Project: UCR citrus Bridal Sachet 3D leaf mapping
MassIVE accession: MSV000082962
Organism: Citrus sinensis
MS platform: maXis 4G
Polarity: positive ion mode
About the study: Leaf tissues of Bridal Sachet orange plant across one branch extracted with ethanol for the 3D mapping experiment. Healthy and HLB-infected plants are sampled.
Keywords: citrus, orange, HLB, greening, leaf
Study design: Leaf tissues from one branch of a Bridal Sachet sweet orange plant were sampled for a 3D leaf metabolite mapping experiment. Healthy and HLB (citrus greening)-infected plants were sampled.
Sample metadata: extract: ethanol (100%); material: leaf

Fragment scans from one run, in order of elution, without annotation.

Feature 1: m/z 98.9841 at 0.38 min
(98.5114,11),
(98.5547,12),
(98.9841,100),
(99.0456,15)

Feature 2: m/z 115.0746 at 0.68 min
(97.0648,31),
(115.0753,100)

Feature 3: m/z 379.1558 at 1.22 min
(85.0284,11),
(90.0460,13),
(132.1021,12),
(145.0513,17),
(147.0405,21),
(151.0398,11),
(177.0569,19),
(202.0933,14),
(207.0143,19),
(215.0166,11),
(215.1472,14),
(217.1017,22),
(220.0531,16),
(220.1147,13),
(233.0313,12),
(248.9524,13),
(260.0979,13),
(267.1261,14),
(267.9949,11),
(290.0556,13),
(377.1339,13),
(379.1509,100)

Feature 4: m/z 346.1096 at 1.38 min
(91.0551,100),
(119.0493,10),
(123.0687,11),
(137.0594,13),
(138.0652,10),
(141.9302,16),
(145.0460,11),
(147.0423,21),
(151.1094,14),
(158.9944,14),
(165.0518,10),
(166.0956,13),
(171.0226,15),
(177.0526,12),
(187.1334,11),
(193.0367,25),
(237.0895,11),
(265.0627,10),
(271.1434,14),
(306.9885,10),
(311.0457,12),
(311.0755,44)

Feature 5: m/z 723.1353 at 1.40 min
(105.0339,5),
(127.0383,6),
(130.0584,6),
(147.0410,8),
(160.9913,5),
(177.0543,57),
(178.0573,21),
(199.0352,5),
(233.0298,13),
(285.0460,5),
(296.0999,5),
(297.0556,8),
(309.0270,5),
(326.0836,6),
(337.0450,22),
(381.0687,4),
(397.1105,6),
(409.0711,100),
(410.0799,20),
(411.0918,8),
(479.9702,6),
(683.1105,5)

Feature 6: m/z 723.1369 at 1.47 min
(139.0167,5),
(145.0276,12),
(147.0439,10),
(153.1254,5),
(177.0520,92),
(178.0562,19),
(199.0321,22),
(202.9689,6),
(226.0866,5),
(231.0548,6),
(233.0235,11),
(235.0287,5),
(259.1109,13),
(291.0778,8),
(297.0728,5),
(319.0439,7),
(337.0499,26),
(406.1466,6),
(409.0715,100),
(410.0716,29),
(410.1165,12),
(411.0698,10)

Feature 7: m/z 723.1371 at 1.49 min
(105.0333,5),
(115.0802,7),
(117.0268,7),
(145.0286,25),
(177.0546,76),
(178.0561,17),
(199.0408,12),
(215.0181,7),
(218.9753,7),
(233.0228,26),
(234.0226,5),
(259.1149,9),
(297.0339,5),
(337.0512,22),
(337.0954,7),
(370.0536,7),
(398.2617,5),
(406.1548,6),
(409.0789,100),
(410.0747,32),
(411.0574,6),
(411.0826,9)

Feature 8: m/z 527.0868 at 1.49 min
(99.0399,15),
(117.0200,12),
(127.0361,16),
(136.0717,11),
(147.0500,14),
(177.0547,81),
(197.0071,13),
(250.0763,12),
(261.0973,51),
(262.0990,12),
(274.1193,12),
(279.1073,12),
(293.1426,11),
(309.0326,15),
(361.0701,16),
(371.0365,12),
(399.0127,24),
(441.0177,14),
(473.1259,17),
(506.1717,11),
(525.0949,16),
(525.2175,100)

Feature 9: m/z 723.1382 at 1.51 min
(145.0263,18),
(177.0526,91),
(178.0551,14),
(179.0596,8),
(199.0342,23),
(233.0233,49),
(259.1042,11),
(293.0392,4),
(317.1147,5),
(319.0610,4),
(337.0507,35),
(338.0542,8),
(340.2148,4),
(406.1683,5),
(409.0702,100),
(410.0734,28),
(411.0730,6),
(441.0195,6),
(484.0570,4),
(490.8911,4),
(563.0460,6),
(635.0624,6)

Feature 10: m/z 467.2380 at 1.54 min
(95.0882,6),
(145.0333,7),
(152.0701,6),
(159.0721,5),
(160.0725,7),
(163.0366,6),
(169.1283,5),
(171.1002,5),
(177.0523,10),
(178.0875,8),
(183.0696,5),
(201.0901,6),
(221.0989,11),
(234.1163,6),
(251.0896,6),
(266.1012,7),
(302.0374,5),
(303.1533,6),
(309.0233,5),
(404.1586,5),
(465.2230,6),
(467.2407,100)

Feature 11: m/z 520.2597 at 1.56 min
(77.0613,3),
(97.0345,4),
(103.0360,6),
(121.0859,3),
(133.0835,13),
(145.0203,7),
(147.0390,3),
(154.0869,4),
(163.0864,3),
(177.1090,4),
(191.0929,5),
(208.0416,3),
(219.1139,4),
(235.1142,6),
(273.0854,3),
(341.1817,100),
(342.1794,19),
(343.1838,3),
(363.1626,9),
(467.2097,4),
(481.0871,4),
(520.2585,32)

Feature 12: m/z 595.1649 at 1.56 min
(294.0514,22),
(307.0514,21),
(313.0747,23),
(325.0683,65),
(337.0733,46),
(338.0697,33),
(355.0858,39),
(379.0742,51),
(391.0732,26),
(409.0966,22),
(421.0897,30),
(427.1011,27),
(434.1102,21),
(439.1009,39),
(457.1123,46),
(458.1075,25),
(529.1277,29),
(541.1237,31),
(559.1359,33),
(560.1458,24),
(577.1541,100),
(577.1960,23)

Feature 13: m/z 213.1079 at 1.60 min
(99.0392,4),
(195.1144,2),
(213.1080,100)

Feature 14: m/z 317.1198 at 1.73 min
(99.0337,7),
(105.0308,19),
(109.0652,6),
(110.9451,6),
(124.1350,4),
(127.0698,7),
(134.0379,7),
(149.0994,8),
(158.1040,6),
(159.1141,5),
(163.0723,5),
(191.0990,4),
(194.0791,5),
(199.0482,7),
(211.0535,8),
(228.1613,7),
(232.1425,8),
(269.1359,10),
(295.0560,8),
(299.1147,6),
(306.0550,4),
(317.1193,100)

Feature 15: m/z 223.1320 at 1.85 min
(91.0520,9),
(111.0819,10),
(113.0224,33),
(119.0808,13),
(121.0619,10),
(123.0444,11),
(145.0363,9),
(149.0598,85),
(151.0740,18),
(159.1156,36),
(159.9641,10),
(163.1118,14),
(164.0647,10),
(167.0698,100),
(177.1265,15),
(187.1100,17),
(188.0362,10),
(200.0854,10),
(205.1217,42),
(206.1277,24),
(212.0651,9),
(223.1293,50)

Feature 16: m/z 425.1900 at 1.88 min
(93.0686,6),
(97.0298,6),
(114.0399,5),
(117.0516,6),
(127.0360,6),
(129.0499,5),
(147.0910,19),
(165.0818,6),
(177.0526,6),
(198.9998,11),
(251.1243,6),
(263.0852,7),
(271.1179,8),
(281.1477,8),
(302.0557,5),
(323.1543,7),
(365.1716,7),
(368.8705,6),
(406.1583,9),
(407.1766,6),
(423.0923,7),
(425.1916,100)

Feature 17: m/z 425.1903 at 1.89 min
(97.1006,11),
(109.0236,10),
(127.0524,9),
(172.9733,14),
(173.1120,11),
(180.1008,13),
(185.1168,14),
(187.0598,13),
(192.0662,11),
(204.1143,9),
(207.0775,9),
(233.1633,9),
(237.0286,12),
(264.1227,11),
(313.0783,13),
(332.0646,11),
(364.2246,15),
(365.1795,17),
(389.1297,10),
(407.1870,13),
(423.1634,20),
(425.1875,100)

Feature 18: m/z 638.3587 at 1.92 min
(95.0829,15),
(105.0182,14),
(107.0229,15),
(133.0836,31),
(133.1022,16),
(145.0255,14),
(177.0543,17),
(239.1514,14),
(273.1090,20),
(281.1661,18),
(338.1010,16),
(388.1278,16),
(429.0949,14),
(459.2787,54),
(460.2856,26),
(479.1634,14),
(483.1337,15),
(597.2614,15),
(636.1359,15),
(636.2759,21),
(636.3177,14),
(638.3649,100)

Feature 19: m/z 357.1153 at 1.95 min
(98.9649,7),
(121.1006,12),
(127.0414,11),
(165.0833,5),
(167.0965,9),
(179.1038,5),
(198.1731,8),
(226.1411,6),
(235.0173,5),
(246.0451,7),
(269.0045,8),
(271.0647,5),
(282.0897,6),
(290.0528,5),
(313.1215,24),
(336.0747,7),
(339.2440,6),
(340.0564,6),
(341.2079,13),
(353.0930,5),
(355.3800,6),
(357.1104,100)

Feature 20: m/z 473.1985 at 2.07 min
(85.0290,8),
(109.0292,13),
(123.1138,10),
(133.0831,9),
(145.0466,24),
(159.0916,7),
(175.0378,9),
(189.1249,13),
(190.1360,7),
(207.0623,10),
(207.1362,59),
(225.1472,100),
(227.1669,8),
(243.1536,8),
(307.1222,7),
(313.1149,7),
(417.1702,7),
(451.2227,7),
(459.2791,17),
(460.2825,8),
(471.1787,8),
(473.1931,63)

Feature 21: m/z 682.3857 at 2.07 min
(89.0627,26),
(133.0840,62),
(253.9756,17),
(259.1030,22),
(289.1144,17),
(301.1137,34),
(319.1288,18),
(325.0716,19),
(337.0638,18),
(337.1364,65),
(338.0754,26),
(345.1272,21),
(349.0706,20),
(415.2459,38),
(457.1067,22),
(503.3010,59),
(504.3012,27),
(641.3036,22),
(642.3046,19),
(663.1487,45),
(680.3444,47),
(682.3943,100)

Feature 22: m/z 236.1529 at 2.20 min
(109.1012,5),
(116.9808,7),
(121.0859,4),
(127.0119,5),
(131.0004,5),
(138.0616,11),
(143.1086,7),
(145.0662,13),
(164.0912,11),
(166.0894,5),
(173.1004,100),
(176.9967,4),
(178.1757,4),
(182.1026,9),
(183.0604,16),
(187.1155,6),
(189.9993,5),
(219.0889,27),
(219.1616,4),
(220.1644,5),
(233.0693,6),
(234.0472,5)

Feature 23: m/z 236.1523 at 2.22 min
(107.0863,4),
(109.0992,3),
(113.0645,5),
(116.0194,4),
(129.0454,5),
(135.1187,4),
(136.0614,5),
(158.0958,3),
(161.0201,4),
(164.0928,12),
(165.0971,4),
(172.0875,4),
(173.0473,4),
(173.1000,100),
(182.1037,15),
(189.0833,4),
(194.1294,3),
(201.0824,19),
(203.0592,3),
(213.0854,4),
(219.0876,11),
(219.1111,4)

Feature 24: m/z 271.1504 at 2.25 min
(86.0320,3),
(112.9897,2),
(121.0996,3),
(133.0954,4),
(149.0583,2),
(166.0647,3),
(176.9997,3),
(183.0751,4),
(189.0464,2),
(215.0568,2),
(219.0852,5),
(219.1372,2),
(229.0702,3),
(230.0421,2),
(237.1977,3),
(247.0877,8),
(248.0856,4),
(249.8113,2),
(252.0879,2),
(261.0298,2),
(265.0916,2),
(271.1503,100)

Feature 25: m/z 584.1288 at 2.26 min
(182.1021,30),
(217.0440,30),
(259.1008,31),
(283.0823,35),
(284.0679,40),
(294.1105,36),
(311.0899,27),
(313.0711,72),
(335.0493,30),
(353.1036,100),
(365.0594,34),
(369.0258,44),
(397.0896,44),
(407.0596,27),
(433.1133,44),
(434.1143,29),
(437.0815,47),
(455.1038,62),
(489.0694,31),
(518.6100,39),
(581.1791,63),
(584.1241,89)

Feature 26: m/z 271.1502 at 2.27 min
(107.0411,1),
(128.9908,1),
(133.9876,1),
(158.9966,1),
(179.1484,1),
(182.0679,2),
(182.9903,1),
(203.0910,1),
(205.1148,1),
(238.0317,1),
(243.0485,1),
(244.2845,1),
(244.9988,1),
(247.0771,3),
(249.0882,1),
(250.0643,1),
(251.0825,2),
(252.0888,1),
(262.9724,1),
(267.0636,1),
(269.1236,1),
(271.1505,100)

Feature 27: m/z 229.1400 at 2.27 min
(110.0620,6),
(115.0027,4),
(115.0791,12),
(124.1226,4),
(163.9101,4),
(168.1082,4),
(168.9945,7),
(177.0882,5),
(203.0582,6),
(215.0585,6),
(218.9538,5),
(219.0607,5),
(229.1394,100)

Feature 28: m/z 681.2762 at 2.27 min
(170.0954,10),
(204.0680,22),
(213.1004,9),
(214.0851,16),
(229.0440,9),
(231.1062,12),
(256.0947,9),
(259.1070,85),
(261.1126,9),
(301.1163,54),
(314.1222,9),
(319.1267,69),
(320.1283,16),
(337.1401,100),
(338.1419,22),
(345.1441,13),
(346.0736,9),
(346.1550,9),
(361.0868,40),
(362.0908,8),
(523.1386,8),
(663.2702,9)

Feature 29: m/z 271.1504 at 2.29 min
(93.0655,1),
(139.0062,1),
(142.9996,1),
(149.1079,1),
(151.0404,3),
(158.9967,1),
(161.0287,1),
(165.0581,1),
(180.9938,1),
(191.0160,2),
(197.1309,1),
(203.9826,1),
(205.0812,1),
(216.9894,1),
(233.0177,1),
(237.0183,2),
(243.0969,2),
(246.0365,2),
(247.0599,1),
(247.0877,4),
(258.1743,1),
(271.1503,100)

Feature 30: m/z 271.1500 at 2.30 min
(98.0243,1),
(119.0850,1),
(137.1030,1),
(158.0282,1),
(159.0799,1),
(177.0030,1),
(199.0092,1),
(200.0618,1),
(215.0972,1),
(215.1223,1),
(219.1248,1),
(223.0312,1),
(233.0666,1),
(237.0690,1),
(247.0806,1),
(252.0767,1),
(252.1586,1),
(252.1862,1),
(253.1440,1),
(255.0380,1),
(269.2480,1),
(271.1505,100)

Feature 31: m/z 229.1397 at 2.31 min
(121.0637,7),
(153.9592,6),
(171.0322,5),
(209.0656,5),
(229.1396,100)

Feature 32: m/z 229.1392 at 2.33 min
(107.0853,6),
(110.1028,12),
(128.9482,6),
(137.0270,12),
(165.0740,8),
(181.0863,6),
(186.9604,7),
(207.0490,9),
(226.7383,7),
(229.1397,100)

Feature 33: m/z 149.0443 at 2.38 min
(75.0258,5),
(91.0494,2),
(93.0351,5),
(94.0323,3),
(109.0622,3),
(115.0024,4),
(133.0143,15),
(134.0058,5),
(140.9994,2),
(149.0449,100)

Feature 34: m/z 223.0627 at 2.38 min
(106.9460,9),
(115.0854,14),
(133.0623,14),
(137.0182,14),
(150.0376,8),
(180.0773,14),
(180.9805,18),
(182.0812,14),
(182.9949,14),
(189.1292,11),
(192.0023,10),
(196.9735,11),
(198.9340,12),
(200.9453,14),
(201.0109,13),
(209.0114,29),
(210.9959,9),
(223.0599,100)

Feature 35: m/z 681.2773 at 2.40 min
(141.0761,6),
(150.0566,5),
(172.0395,12),
(206.0837,11),
(231.1139,11),
(245.0957,10),
(259.1086,44),
(273.1214,8),
(301.1193,77),
(302.1230,13),
(319.1287,100),
(320.1278,13),
(321.1426,8),
(335.1148,5),
(337.1393,84),
(338.1390,12),
(345.1458,26),
(526.2170,5),
(646.2496,5),
(663.2550,7),
(664.2762,5),
(681.2693,7)

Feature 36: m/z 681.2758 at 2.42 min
(147.0366,9),
(204.0582,11),
(207.0599,11),
(209.0773,10),
(259.1043,26),
(260.1070,9),
(266.0475,9),
(271.1013,9),
(295.1050,9),
(301.1167,31),
(302.1158,22),
(313.1180,9),
(317.1127,13),
(319.1271,100),
(320.1325,9),
(337.1391,52),
(338.1461,11),
(345.1443,10),
(526.2167,14),
(664.2816,10),
(678.2983,9),
(679.2707,9)

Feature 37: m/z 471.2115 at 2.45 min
(121.1019,10),
(134.0775,23),
(147.0265,12),
(151.0685,14),
(160.0743,28),
(171.0607,13),
(176.0703,13),
(178.0841,11),
(183.0242,16),
(195.0345,16),
(207.1365,11),
(229.1493,12),
(231.0501,26),
(231.0743,11),
(370.1149,14),
(385.0315,12),
(395.0730,14),
(395.1651,12),
(403.1582,12),
(427.1492,20),
(461.1165,11),
(471.2083,100)

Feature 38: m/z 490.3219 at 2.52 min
(97.0277,10),
(103.0701,21),
(105.0124,9),
(133.0909,25),
(145.0249,9),
(147.1051,12),
(149.0265,25),
(161.0643,10),
(177.1086,14),
(193.1147,9),
(221.1412,10),
(227.1547,9),
(242.9585,9),
(289.1393,34),
(290.1453,11),
(303.3124,9),
(307.1121,9),
(473.2956,38),
(474.3000,17),
(487.2191,17),
(487.2519,12),
(490.3272,100)

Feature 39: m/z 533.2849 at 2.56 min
(89.0595,6),
(103.0757,8),
(165.0833,10),
(175.1189,6),
(181.1206,6),
(205.1143,6),
(207.0690,6),
(215.0968,7),
(218.1754,6),
(262.0001,6),
(269.1153,8),
(311.1463,6),
(325.1027,8),
(327.2031,6),
(413.1467,6),
(480.1700,10),
(516.2133,6),
(517.3261,11),
(530.2010,8),
(531.1917,9),
(531.2254,8),
(533.2867,100)

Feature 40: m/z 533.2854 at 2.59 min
(89.0577,11),
(121.0669,4),
(121.0993,4),
(137.0603,5),
(147.0992,5),
(160.0730,13),
(205.1339,4),
(207.0693,3),
(215.1045,5),
(233.1148,4),
(236.1946,5),
(245.1221,4),
(277.2431,3),
(287.2325,4),
(297.1933,4),
(303.2308,5),
(321.1974,4),
(321.2320,4),
(516.2044,3),
(517.3203,6),
(531.2335,5),
(533.2846,100)

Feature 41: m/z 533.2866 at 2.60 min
(107.0817,4),
(116.0644,6),
(121.1040,4),
(131.0859,5),
(131.1023,5),
(137.0262,4),
(146.0627,7),
(159.1213,5),
(160.0766,10),
(162.0532,5),
(187.1091,5),
(205.1316,6),
(206.0516,6),
(215.1099,6),
(231.0906,5),
(233.1188,8),
(247.1311,5),
(257.0706,5),
(339.2524,4),
(517.3197,7),
(531.2476,9),
(533.2833,100)

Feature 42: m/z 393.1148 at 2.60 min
(108.0325,58),
(127.0385,71),
(149.1329,47),
(161.0583,53),
(162.9728,64),
(169.0836,60),
(173.0054,44),
(196.9868,44),
(210.1492,47),
(243.0579,44),
(259.0378,100),
(273.1044,53),
(277.1171,56),
(285.0577,56),
(311.0752,51),
(315.0873,51),
(323.0729,47),
(342.1265,47),
(349.1190,96),
(351.1389,93),
(352.1633,49),
(353.1392,67)

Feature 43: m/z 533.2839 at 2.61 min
(87.0368,2),
(121.1008,3),
(133.0851,7),
(146.0547,5),
(147.0569,2),
(151.0729,2),
(160.0749,11),
(161.0791,2),
(167.1006,4),
(184.0757,3),
(206.0389,6),
(215.1073,3),
(227.0475,2),
(244.1687,2),
(247.1328,2),
(252.0696,3),
(253.1176,3),
(254.1132,3),
(303.2274,3),
(351.1502,3),
(530.2347,3),
(533.2858,100)

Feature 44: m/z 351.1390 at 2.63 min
(95.0810,6),
(102.0469,6),
(126.9980,31),
(127.0386,12),
(149.0124,6),
(155.1116,9),
(185.0421,9),
(199.0846,6),
(209.0520,6),
(221.0076,6),
(247.1284,100),
(248.1282,7),
(262.0624,6),
(265.1386,13),
(271.0570,40),
(272.0635,7),
(289.0609,8),
(317.1427,6),
(325.0818,7),
(330.1178,7),
(341.0686,6),
(351.1376,94)

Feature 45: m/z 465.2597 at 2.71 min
(118.0673,4),
(153.0166,10),
(160.0755,4),
(175.0679,4),
(177.0522,15),
(254.0730,4),
(259.0990,4),
(271.0524,4),
(286.0493,11),
(286.1056,4),
(287.0900,4),
(301.0707,11),
(302.0808,4),
(303.0850,69),
(304.0897,15),
(314.2286,4),
(357.0831,5),
(369.2549,4),
(420.2075,18),
(455.6885,4),
(463.1211,6),
(465.2590,100)

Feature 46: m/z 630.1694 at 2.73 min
(85.0275,7),
(129.0547,11),
(147.0635,4),
(153.0167,12),
(177.0517,9),
(301.0701,6),
(303.0850,100),
(304.0883,21),
(305.0870,4),
(331.0997,3),
(345.0923,5),
(359.0410,3),
(377.0525,3),
(395.0651,3),
(431.1316,9),
(449.1445,18),
(465.1389,21),
(466.1410,7),
(476.1140,18),
(477.1151,4),
(611.1971,8),
(630.1689,12)

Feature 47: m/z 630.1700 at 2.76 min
(85.0288,10),
(129.0523,4),
(147.0634,7),
(153.0182,12),
(177.0534,10),
(263.0500,3),
(303.0853,100),
(304.0872,16),
(331.0999,5),
(345.0967,5),
(359.0363,3),
(377.0527,5),
(395.0651,4),
(431.1355,13),
(449.1435,16),
(465.1375,24),
(466.1434,5),
(476.1118,17),
(477.1168,3),
(483.1154,4),
(611.1968,8),
(630.1688,10)

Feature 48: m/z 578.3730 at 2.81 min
(89.0616,33),
(103.0736,17),
(133.0861,12),
(147.1018,22),
(156.1016,12),
(163.0755,15),
(167.0457,13),
(177.0588,15),
(183.1175,11),
(251.1066,15),
(255.1074,13),
(271.0606,59),
(291.2079,12),
(297.1702,12),
(329.1145,13),
(337.1278,14),
(433.1174,26),
(471.1817,13),
(561.3391,26),
(562.3425,20),
(576.3203,16),
(578.3806,100)

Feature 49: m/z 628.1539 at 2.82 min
(119.0838,12),
(133.0948,13),
(179.0734,17),
(228.1802,11),
(286.0388,23),
(301.0670,100),
(302.0718,27),
(303.0858,20),
(317.0651,22),
(323.2542,12),
(331.0916,14),
(341.2638,36),
(360.2838,24),
(375.0378,20),
(394.0511,11),
(449.1518,11),
(463.1190,16),
(465.1411,19),
(465.1752,15),
(501.0699,18),
(609.1747,17),
(626.2576,17)

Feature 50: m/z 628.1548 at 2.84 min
(79.0528,21),
(85.0319,40),
(105.0245,21),
(111.0769,22),
(128.0460,19),
(139.1110,34),
(153.0722,20),
(219.1054,20),
(229.1935,23),
(301.0654,53),
(303.0881,100),
(303.1230,19),
(304.0836,20),
(305.0900,20),
(305.2417,21),
(323.2559,28),
(337.1510,21),
(341.2690,36),
(342.2646,44),
(359.2845,20),
(609.2086,20),
(625.2865,19)

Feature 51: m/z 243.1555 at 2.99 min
(156.0948,4),
(182.1239,5),
(182.1518,5),
(201.0950,6),
(207.1397,4),
(225.1477,13),
(226.1452,4),
(243.1550,100)

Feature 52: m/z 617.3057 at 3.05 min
(109.0299,10),
(123.0815,10),
(151.0350,11),
(167.1075,11),
(173.1276,10),
(205.1376,12),
(209.0898,17),
(231.1507,10),
(257.1813,11),
(296.1722,10),
(302.0857,10),
(315.1454,10),
(317.0673,13),
(339.1082,11),
(375.7132,10),
(390.1953,10),
(418.9832,10),
(491.3233,11),
(522.7174,13),
(529.6212,10),
(532.8797,10),
(617.3044,100)

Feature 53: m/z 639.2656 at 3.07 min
(121.0995,73),
(131.0865,19),
(149.0937,100),
(177.0582,24),
(183.0290,17),
(195.0647,15),
(207.0643,18),
(215.1080,23),
(219.1033,13),
(233.0855,14),
(301.2912,14),
(311.1088,17),
(311.1494,56),
(318.0973,13),
(331.0833,16),
(333.1034,13),
(353.1026,14),
(369.1201,15),
(428.1727,13),
(429.1093,14),
(532.6824,16),
(549.2866,15)

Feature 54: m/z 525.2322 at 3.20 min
(87.0051,6),
(133.0952,11),
(158.0600,7),
(165.0859,7),
(172.1226,7),
(175.0218,6),
(175.1415,5),
(187.1090,8),
(253.1747,7),
(271.2525,7),
(287.0364,9),
(289.0558,17),
(307.2595,8),
(327.2966,9),
(345.1407,7),
(355.0915,7),
(409.1162,6),
(428.7363,6),
(485.2114,6),
(522.8730,7),
(523.2955,15),
(525.2363,100)

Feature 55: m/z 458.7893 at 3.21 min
(85.0302,22),
(89.0585,100),
(123.0779,25),
(133.0888,37),
(149.1284,27),
(155.0985,19),
(166.0879,33),
(177.1159,33),
(191.1421,85),
(199.1214,29),
(210.1246,22),
(211.1671,54),
(243.1566,27),
(265.1479,20),
(295.6960,24),
(303.1451,19),
(370.1534,24),
(410.1420,18),
(429.1375,17),
(450.2793,52),
(450.7690,30),
(456.1981,22)

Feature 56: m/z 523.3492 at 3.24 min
(81.0718,16),
(95.0849,21),
(119.0842,18),
(123.1166,57),
(147.1173,19),
(149.1367,43),
(159.1119,26),
(229.1940,15),
(271.2462,19),
(273.1588,17),
(273.2589,16),
(289.0492,26),
(289.2505,59),
(290.0498,15),
(290.2504,20),
(291.2699,18),
(307.2655,100),
(308.2649,38),
(309.2710,25),
(325.2753,23),
(327.2902,53),
(481.2419,20)

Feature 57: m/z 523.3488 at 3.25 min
(95.0799,36),
(121.0937,51),
(135.1171,45),
(139.1087,27),
(149.1343,24),
(155.1402,23),
(167.1089,26),
(169.1247,35),
(173.1274,26),
(177.0593,50),
(177.1599,27),
(220.1861,25),
(271.2423,41),
(279.2657,41),
(289.0552,42),
(289.2488,61),
(291.2682,93),
(307.2588,57),
(309.2790,39),
(325.2736,44),
(327.2886,100),
(345.2991,34)

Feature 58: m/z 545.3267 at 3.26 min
(87.0592,20),
(125.0600,15),
(163.0462,18),
(177.0529,34),
(186.9434,15),
(192.1086,16),
(205.1164,15),
(231.1381,16),
(251.1362,23),
(281.1354,28),
(291.2613,22),
(297.2740,17),
(301.0479,22),
(301.0698,33),
(318.1841,19),
(327.2854,32),
(367.2810,28),
(395.4881,18),
(501.1690,16),
(542.2953,16),
(543.3278,26),
(545.3323,100)

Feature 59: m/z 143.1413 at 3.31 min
(83.0841,12),
(85.0647,19),
(87.0866,12),
(99.1142,12),
(118.9430,8),
(125.1344,40),
(132.9454,7),
(143.1445,100)

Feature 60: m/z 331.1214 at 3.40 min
(91.0394,6),
(98.9771,6),
(105.0669,6),
(130.0820,6),
(137.0969,8),
(149.0123,7),
(149.0608,19),
(156.0370,20),
(167.0238,7),
(171.0689,8),
(173.0113,6),
(177.0056,8),
(189.1292,6),
(207.1382,6),
(219.0165,10),
(250.0936,22),
(281.1396,11),
(289.0862,6),
(293.0646,7),
(299.1163,8),
(311.0669,7),
(331.1214,100)

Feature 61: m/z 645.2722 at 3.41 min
(95.0849,3),
(137.0566,3),
(147.0205,4),
(177.0533,7),
(207.0633,4),
(229.0820,3),
(249.1847,3),
(267.2007,4),
(281.1704,5),
(282.1801,5),
(291.0261,3),
(297.0748,3),
(310.9718,3),
(380.1835,3),
(483.2227,14),
(484.2144,6),
(534.5949,3),
(537.1884,4),
(642.2571,4),
(643.2648,3),
(643.3196,4),
(645.2741,100)

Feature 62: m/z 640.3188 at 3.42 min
(91.0232,9),
(109.0993,10),
(121.1011,11),
(123.1136,10),
(131.0502,10),
(145.1004,18),
(147.0388,15),
(147.1156,19),
(175.0460,12),
(207.0641,26),
(243.1615,12),
(281.1727,100),
(293.1357,13),
(299.1950,11),
(331.0755,47),
(332.0905,14),
(369.1279,11),
(443.2235,15),
(525.2479,10),
(576.1133,10),
(594.3486,10),
(637.1816,19)

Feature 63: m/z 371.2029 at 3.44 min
(79.0498,8),
(95.0764,11),
(110.1044,11),
(119.0476,14),
(165.0434,13),
(175.0400,16),
(207.0598,11),
(213.1409,7),
(222.0173,8),
(241.0737,9),
(244.1312,10),
(276.1702,13),
(291.2701,13),
(305.1817,7),
(319.0087,7),
(327.0604,8),
(328.2531,8),
(339.0267,8),
(353.1242,11),
(356.0696,7),
(363.7283,7),
(371.2052,100)
